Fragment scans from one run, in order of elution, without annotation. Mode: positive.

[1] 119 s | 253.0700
81.069=8|106.996=9|135.082=7|144.963=8|146.033=12|146.059=11|155.110=12|158.081=6|165.105=6|177.040=7|182.014=6|183.065=9|187.008=5|207.062=11|225.062=10|236.098=8|250.854=8|253.072=100

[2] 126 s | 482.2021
88.040=5|131.048=6|143.047=7|168.967=6|186.069=5|203.071=16|216.923=5|229.085=13|297.083=6|306.067=6|306.172=52|306.940=10|307.165=15|410.993=6|442.007=7|458.863=5|465.179=6|482.201=100

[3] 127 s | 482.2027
98.095=10|116.105=24|135.085=11|139.042=8|144.050=9|161.159=10|173.058=9|174.079=10|182.058=8|207.066=10|234.979=9|300.788=9|306.170=63|307.165=16|310.148=9|323.893=10|393.085=11|482.204=100

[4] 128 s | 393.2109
121.028=5|172.009=5|174.965=6|176.077=9|178.084=5|197.074=6|209.009=8|216.087=6|217.100=6|223.139=6|242.956=6|282.118=7|339.136=7|348.006=15|348.154=5|357.221=5|369.969=7|393.212=100

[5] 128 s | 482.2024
116.108=7|117.108=4|147.079=2|169.064=5|175.040=2|175.077=2|186.054=2|187.072=2|189.052=3|195.118=3|197.063=5|203.072=3|219.944=2|230.095=3|306.170=50|307.172=7|330.167=2|482.204=100

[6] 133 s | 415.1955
86.097=68|110.072=20|119.090=7|132.103=100|159.085=17|160.099=9|173.134=7|195.085=12|208.077=9|219.132=41|221.145=7|296.156=9|306.126=7|324.147=16|375.074=8|406.193=23|407.197=10|412.973=8

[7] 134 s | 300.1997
81.069=10|102.090=19|115.037=6|123.118=19|139.065=6|145.047=16|148.021=6|159.064=14|179.081=6|193.140=83|202.108=21|213.999=9|216.121=8|235.880=6|250.156=6|255.053=8|264.129=6|300.200=100

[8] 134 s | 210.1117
91.054=7|97.066=6|98.058=7|115.973=9|117.047=11|125.006=8|125.985=10|141.040=7|144.955=7|147.044=8|152.048=7|167.027=8|172.060=10|179.923=8|179.996=9|183.019=7|207.962=7|210.110=100

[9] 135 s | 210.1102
85.030=7|93.070=8|98.059=8|98.993=7|121.966=7|123.081=7|125.004=7|126.997=15|130.026=9|137.032=8|144.952=7|149.965=8|178.023=8|185.084=7|191.067=6|194.131=8|197.047=9|210.112=100

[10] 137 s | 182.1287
89.056=10|97.968=17|106.994=13|107.049=21|108.958=9|112.085=9|113.966=9|134.997=10|139.964=17|140.084=11|141.873=13|141.962=45|142.961=18|152.031=15|157.948=15|157.967=11|159.967=67|182.127=100

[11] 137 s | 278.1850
81.071=11|130.922=14|137.097=26|143.099=14|145.049=12|161.098=11|183.102=24|195.105=12|201.110=12|202.106=17|215.076=13|216.127=18|243.119=11|253.062=11|258.007=11|258.168=12|261.118=100|261.153=11

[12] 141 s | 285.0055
117.056=16|143.072=17|145.049=10|158.084=10|159.087=7|187.063=10|197.972=7|199.166=6|223.968=9|224.970=6|225.969=57|238.995=6|245.082=9|265.979=27|266.985=10|267.979=100|268.979=8|285.002=8

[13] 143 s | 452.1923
116.105=9|133.100=6|134.036=6|173.058=6|188.055=8|199.072=8|215.059=6|219.068=6|223.121=6|254.022=7|276.014=6|276.162=81|277.074=9|277.168=8|381.994=7|383.212=6|406.166=6|452.191=100

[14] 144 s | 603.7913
116.069=38|120.079=94|141.066=63|175.121=100|256.091=43|258.961=44|279.144=40|284.090=46|291.025=38|345.162=41|360.978=42|388.226=55|445.249=53|449.165=42|475.064=42|574.301=91|595.786=40|603.787=97

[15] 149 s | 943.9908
84.081=9|115.086=8|168.066=8|213.122=8|253.102=9|282.050=9|317.114=10|331.054=8|361.156=8|371.954=8|544.260=10|649.054=9|743.040=9|751.550=8|915.767=8|916.673=10|942.487=10|944.001=100

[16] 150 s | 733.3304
129.104=15|175.071=23|185.053=39|187.071=32|242.077=22|243.080=13|274.116=16|277.179=13|315.080=12|342.125=13|388.227=13|445.261=34|574.285=24|632.293=21|645.328=46|698.727=13|724.319=14|733.331=100

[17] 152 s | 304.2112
84.958=4|85.029=37|125.095=9|133.098=4|137.056=5|138.060=7|139.077=4|145.047=8|203.061=4|225.110=4|229.025=4|238.031=5|243.167=4|257.138=4|267.078=4|268.100=3|302.236=4|304.214=100

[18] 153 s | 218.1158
78.995=7|79.011=11|86.097=7|111.079=11|114.951=10|114.980=8|131.984=8|136.930=9|139.039=8|141.083=19|143.016=8|145.068=20|153.958=10|194.966=9|197.008=7|202.062=7|215.027=10|218.118=100

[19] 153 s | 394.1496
114.026=8|115.962=8|154.989=8|157.074=7|158.081=6|181.088=8|183.079=16|190.050=6|212.952=6|218.120=49|219.125=8|221.082=17|260.135=8|319.128=6|359.137=7|373.062=6|392.177=8|394.150=100

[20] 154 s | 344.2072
85.027=17|95.085=15|105.033=4|119.088=15|137.095=5|139.083=5|144.103=9|147.081=12|165.090=15|179.088=4|187.135=4|208.015=4|239.129=17|267.120=4|271.026=4|284.269=4|285.128=7|344.210=100

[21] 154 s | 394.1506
98.972=13|137.100=13|157.062=13|163.076=12|172.066=23|200.110=12|201.109=21|210.063=15|214.062=20|218.122=38|245.088=13|250.085=17|291.031=17|303.150=13|311.003=16|329.172=13|370.892=13|394.151=100

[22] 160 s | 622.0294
168.972=4|182.972=3|185.976=3|226.920=3|227.928=6|254.930=5|267.937=8|289.942=4|311.952=5|329.953=3|331.952=4|351.972=3|373.964=3|478.004=3|540.006=13|619.429=4|620.428=3|622.029=100

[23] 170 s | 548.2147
79.052=4|115.960=9|143.084=4|215.144=10|229.924=4|233.153=100|234.128=7|234.157=22|235.159=5|251.162=10|409.187=10|427.191=7|428.195=4|498.495=4|507.500=7|526.500=5|526.985=12|548.213=49

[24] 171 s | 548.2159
215.140=16|233.152=85|234.157=18|235.158=18|278.031=14|411.203=22|428.200=16|498.488=16|503.202=18|508.508=14|517.429=15|517.953=15|526.496=37|526.860=18|526.957=15|526.998=100|527.522=29|548.215=41

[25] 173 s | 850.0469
126.014=4|163.106=5|171.078=5|299.919=11|371.116=4|377.046=4|440.198=4|478.026=5|486.975=5|616.050=5|655.983=6|675.990=21|756.151=4|773.093=5|808.002=100|808.997=13|810.001=7|850.058=7

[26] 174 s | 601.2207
126.128=100|127.119=11|130.064=12|184.031=8|294.993=11|366.080=10|370.945=12|377.180=19|379.182=16|423.009=10|425.181=21|431.002=9|457.139=10|474.049=9|507.155=10|529.012=8|553.206=12|601.216=55

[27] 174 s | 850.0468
82.024=5|126.052=5|167.087=7|212.104=5|228.912=6|325.011=5|339.939=6|383.949=5|547.203=5|574.237=5|637.233=5|675.984=10|676.966=4|679.200=5|782.572=5|808.004=100|808.990=28|850.038=19

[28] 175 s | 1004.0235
82.943=9|84.959=11|98.092=16|263.168=9|398.028=9|452.860=11|489.838=12|554.039=9|591.001=10|598.926=11|744.364=11|763.436=9|769.827=9|817.288=9|855.724=11|943.985=100|945.020=12|965.635=15

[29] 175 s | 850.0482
175.989=6|211.949=4|227.927=4|236.955=5|238.962=4|245.937=5|246.896=4|297.927=4|308.987=5|315.124=4|391.101=4|563.969=4|583.961=5|655.985=5|760.644=4|807.997=100|808.995=16|850.041=25

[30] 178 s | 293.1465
102.095=10|114.951=12|115.959=8|123.119=8|130.980=8|160.946=8|193.136=8|213.897=14|234.163=9|235.091=14|239.151=10|243.142=8|249.186=8|250.151=9|255.155=14|273.167=9|289.039=9|293.149=100

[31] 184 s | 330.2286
85.026=30|123.115=23|134.090=17|173.014=21|210.093=24|214.041=22|230.103=20|232.099=20|249.973=19|252.031=21|263.080=24|270.127=21|272.120=19|285.997=29|288.021=18|290.985=17|301.152=18|330.233=100

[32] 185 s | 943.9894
211.143=9|213.036=12|405.380=7|437.184=10|494.370=7|502.722=8|569.365=7|600.099=8|624.997=7|685.170=7|704.439=8|708.265=12|751.023=8|760.938=9|833.175=7|854.932=11|920.973=7|944.000=100

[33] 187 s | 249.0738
121.103=8|124.070=6|126.019=8|161.028=8|176.898=8|177.039=2|184.958=4|206.116=4|208.022=9|249.075=100

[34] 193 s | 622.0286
188.071=2|227.923=3|228.910=3|229.929=5|274.939=2|285.954=3|289.943=4|290.922=3|291.937=2|331.955=4|332.940=3|333.946=3|393.970=4|413.974=2|475.992=4|477.988=6|540.005=10|622.029=100

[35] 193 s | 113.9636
90.947=30|100.869=15|113.962=100

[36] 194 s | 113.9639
90.949=21|113.965=100

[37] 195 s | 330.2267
82.066=9|85.027=9|109.102=33|120.079=12|143.090=17|144.106=14|145.050=10|156.135=11|160.968=11|163.009=13|191.082=18|225.131=12|241.130=12|242.114=12|265.267=11|275.202=14|328.152=12|330.230=100

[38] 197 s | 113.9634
90.946=21|96.085=6|109.995=11|113.963=100

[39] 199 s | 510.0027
81.033=100|82.040=12|123.079=12|135.004=15|146.106=13|148.005=13|278.018=19|282.125=15|317.210=15|327.140=12|433.115=13|446.294=16|465.190=14|466.439=15|472.943=12|482.485=14|501.023=13|503.998=15

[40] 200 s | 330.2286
99.006=11|107.050=13|109.098=16|119.047=11|119.083=12|123.115=11|127.114=24|194.063=11|223.972=14|225.077=13|229.017=12|237.083=14|251.963=12|271.267=11|287.948=11|319.102=11|328.039=14|330.224=100

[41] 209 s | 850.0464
125.996=8|203.043=7|227.926=7|229.919=9|245.934=22|258.959=7|299.170=7|299.930=9|328.055=7|397.053=8|440.021=8|483.259=8|489.056=8|565.269=7|675.984=12|693.985=8|808.005=100|809.000=16

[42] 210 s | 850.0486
161.029=4|228.901=4|228.929=5|245.931=5|248.921=5|266.935=4|270.128=4|297.932=6|299.927=7|351.147=4|359.947=4|362.855=4|498.835=4|563.964=6|675.985=5|808.001=100|808.998=12|850.051=17

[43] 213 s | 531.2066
156.978=19|163.000=28|199.019=37|207.007=19|217.032=28|270.972=17|286.126=24|315.121=23|375.066=25|409.787=18|446.970=20|469.194=18|484.025=17|498.496=23|519.006=17|519.508=19|520.519=22|531.202=100

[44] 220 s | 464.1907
101.123=4|137.063=5|143.051=7|162.068=4|196.096=4|196.976=5|203.068=62|228.108=5|237.099=6|288.094=4|288.159=100|289.166=25|291.031=4|319.073=5|369.212=4|370.025=4|420.011=4|464.194=69

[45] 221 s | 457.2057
136.920=5|163.001=5|167.081=4|185.049=5|245.062=5|249.130=6|279.197=9|281.171=47|282.172=6|352.993=4|357.152=5|369.203=4|371.079=4|418.674=4|436.981=5|437.407=5|455.227=17|457.204=100

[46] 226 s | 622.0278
225.929=3|229.922=4|245.938=3|247.935=3|254.931=3|287.947=3|289.946=5|291.945=4|311.955=4|331.956=5|351.957=5|353.969=3|393.965=3|455.994=3|475.999=4|540.010=6|558.018=11|622.029=100

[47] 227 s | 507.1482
137.095=12|148.056=10|188.856=12|212.937=9|242.852=9|268.168=11|274.074=10|284.193=10|298.221=9|313.114=9|331.117=100|332.120=14|351.214=9|383.026=9|395.049=9|427.277=9|491.944=9|507.151=76

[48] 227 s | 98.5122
76.010=12|78.000=17|80.992=10|82.996=10|87.004=24|96.008=100

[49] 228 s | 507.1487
177.123=9|183.097=10|201.040=11|210.093=10|225.008=9|226.991=11|245.167=9|271.106=27|296.244=11|313.126=16|331.107=13|355.230=9|367.978=9|415.009=9|485.015=10|488.982=10|505.233=26|507.147=100

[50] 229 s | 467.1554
83.088=13|85.026=35|125.095=16|137.059=20|143.106=57|149.020=29|150.026=14|159.039=20|160.026=11|203.070=27|253.184=15|262.992=11|288.160=100|289.031=29|289.163=47|301.131=16|307.044=24|325.048=12

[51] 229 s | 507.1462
115.029=9|141.015=9|149.019=9|170.068=9|237.066=10|267.083=28|271.106=13|276.114=9|286.045=10|295.129=8|298.163=9|331.115=11|341.081=8|362.246=10|373.132=11|448.109=11|505.249=13|507.148=100

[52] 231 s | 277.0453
77.968=9|95.975=10|121.100=8|133.043=9|139.071=9|169.064=17|171.065=11|172.106=10|192.949=11|217.077=9|219.055=11|222.021=11|231.040=8|233.083=9|237.112=10|269.104=11|275.137=10|277.045=100

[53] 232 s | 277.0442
76.035=10|98.980=7|99.044=15|123.079=7|141.073=16|149.020=12|151.113=7|161.020=7|172.971=13|187.035=13|188.967=7|189.031=13|236.030=10|237.072=11|241.146=8|266.997=9|275.105=8|277.044=100

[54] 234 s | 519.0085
95.007=20|136.006=14|137.001=14|149.096=16|240.950=14|313.892=14|322.250=13|336.199=19|342.917=13|359.823=16|392.047=20|395.481=16|396.119=16|433.936=13|463.236=16|498.490=40|507.494=100|509.999=14

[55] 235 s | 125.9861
84.960=100|102.969=8

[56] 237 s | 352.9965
81.036=45|113.093=55|121.100=64|123.114=47|193.033=50|202.110=61|235.175=81|250.150=78|255.950=78|274.026=52|277.170=61|292.916=72|298.950=66|307.195=50|319.217=100|328.024=47|335.223=47|350.011=50

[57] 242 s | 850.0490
129.105=8|245.936=9|246.920=8|249.901=6|319.929=13|359.943=7|419.878=6|432.929=7|564.008=6|565.562=6|583.229=6|644.143=6|649.029=6|675.985=9|808.000=100|809.008=26|810.002=7|850.052=21

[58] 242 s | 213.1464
80.993=13|83.084=9|84.961=9|97.066=12|115.956=9|126.127=9|131.936=11|149.938=12|150.062=16|153.002=9|155.072=9|167.024=9|169.008=9|170.968=12|182.981=12|187.008=12|191.096=10|213.148=100

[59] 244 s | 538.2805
78.059=16|133.981=14|148.003=100|159.026=17|183.949=13|213.164=13|270.941=18|345.032=14|353.147=14|362.191=13|413.266=19|484.239=18|498.493=41|502.260=15|503.256=15|507.502=29|508.006=15|538.285=61

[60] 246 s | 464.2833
126.023=28|144.102=14|149.027=18|175.151=21|201.161=36|203.922=16|209.133=33|209.189=17|224.938=17|229.195=14|276.129=16|281.008=16|295.201=14|340.269=20|365.967=14|399.386=20|444.205=20|464.287=100

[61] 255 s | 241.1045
81.068=7|111.042=8|125.095=13|130.095=6|130.985=8|155.023=12|162.952=7|175.089=8|183.098=8|185.985=17|191.104=8|204.070=8|211.125=7|214.109=8|223.131=15|223.168=7|226.041=8|241.104=100

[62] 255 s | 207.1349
84.959=13|102.970=17|128.095=11|128.986=12|149.062=13|177.005=21|184.999=16|189.052=9|189.973=16|191.057=11|203.065=10|207.134=100

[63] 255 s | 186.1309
84.961=57|99.062=14|127.089=17|127.118=15|127.985=17|135.081=11|144.001=10|145.094=17|145.928=13|146.960=14|146.996=11|152.074=15|157.954=15|163.113=100|167.147=11|181.126=32|181.951=10|186.132=13

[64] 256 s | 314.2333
85.030=20|86.033=10|87.031=9|105.071=9|121.102=10|137.128=10|141.091=9|157.051=21|162.116=8|164.008=10|164.077=10|207.153=11|212.096=14|214.103=9|214.996=10|223.150=11|227.121=21|314.233=100

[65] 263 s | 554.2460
137.983=5|175.143=6|208.004=7|220.176=6|222.003=5|223.059=6|288.988=6|343.683=5|355.083=6|365.114=6|377.166=6|410.123=5|466.167=5|500.211=22|502.258=6|518.234=14|536.251=6|554.248=100

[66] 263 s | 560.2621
119.085=14|126.027=14|158.902=13|177.058=13|229.157=17|253.025=14|289.126=14|314.091=19|402.063=15|406.051=20|419.165=16|439.122=17|467.145=18|477.823=14|495.009=16|498.494=17|528.452=20|560.262=100

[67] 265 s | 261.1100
98.974=8|102.055=11|114.985=12|132.006=17|143.002=13|145.064=7|172.950=7|174.990=7|177.075=7|191.134=8|195.968=10|196.076=6|218.969=6|219.094=8|221.076=6|227.107=8|245.186=14|261.113=100

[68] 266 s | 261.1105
82.040=8|84.958=11|110.975=12|116.068=9|135.032=15|143.004=9|147.115=8|148.998=11|176.968=10|181.052=11|198.183=13|215.004=9|216.073=7|219.023=10|221.169=8|235.044=15|243.081=10|261.108=100

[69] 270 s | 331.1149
102.091=8|120.090=8|131.082=8|152.067=5|181.049=7|183.099=12|268.207=7|269.174=7|284.929=6|289.171=8|296.245=7|297.059=8|297.107=6|299.136=15|302.188=6|306.142=10|307.207=8|331.115=100

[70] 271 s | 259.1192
89.042=5|111.123=3|116.049=8|119.085=3|144.054=7|145.064=8|157.074=3|178.973=3|181.086=3|182.080=3|185.081=67|186.087=20|192.990=4|213.077=5|214.093=3|220.969=3|231.090=7|259.119=100

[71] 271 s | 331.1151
105.033=6|122.028=8|123.115=9|164.037=7|183.058=7|183.100=20|190.167=5|197.007=6|233.977=5|247.030=5|253.039=6|261.930=6|267.190=7|277.068=8|284.188=6|288.961=9|299.143=10|331.117=100

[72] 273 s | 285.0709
109.107=22|120.975=12|143.068=10|173.012=17|181.084=29|207.062=9|238.875=15|241.080=76|242.094=13|255.068=23|259.090=11|262.903=11|267.128=12|281.017=15|283.092=16|283.154=17|283.283=12|285.071=100

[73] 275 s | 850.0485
148.965=7|155.077=6|167.101=6|212.918=7|227.925=10|231.109=6|236.962=9|245.938=8|304.921=9|461.994=6|506.740=7|534.985=7|675.983=7|799.092=6|807.918=6|808.006=100|808.995=14|850.049=21

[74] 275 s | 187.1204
84.959=37|109.099=7|125.985=28|140.005=13|143.998=15|145.102=13|145.955=10|145.990=8|146.987=4|166.957=7|171.031=8|187.123=100

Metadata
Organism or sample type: Homo sapiens
MS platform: maXis 4G
Preparation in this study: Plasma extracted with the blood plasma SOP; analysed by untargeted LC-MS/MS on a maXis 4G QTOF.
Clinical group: liver cirrhosis
Material: blood plasma
Project: Nobel twin study blood plasma
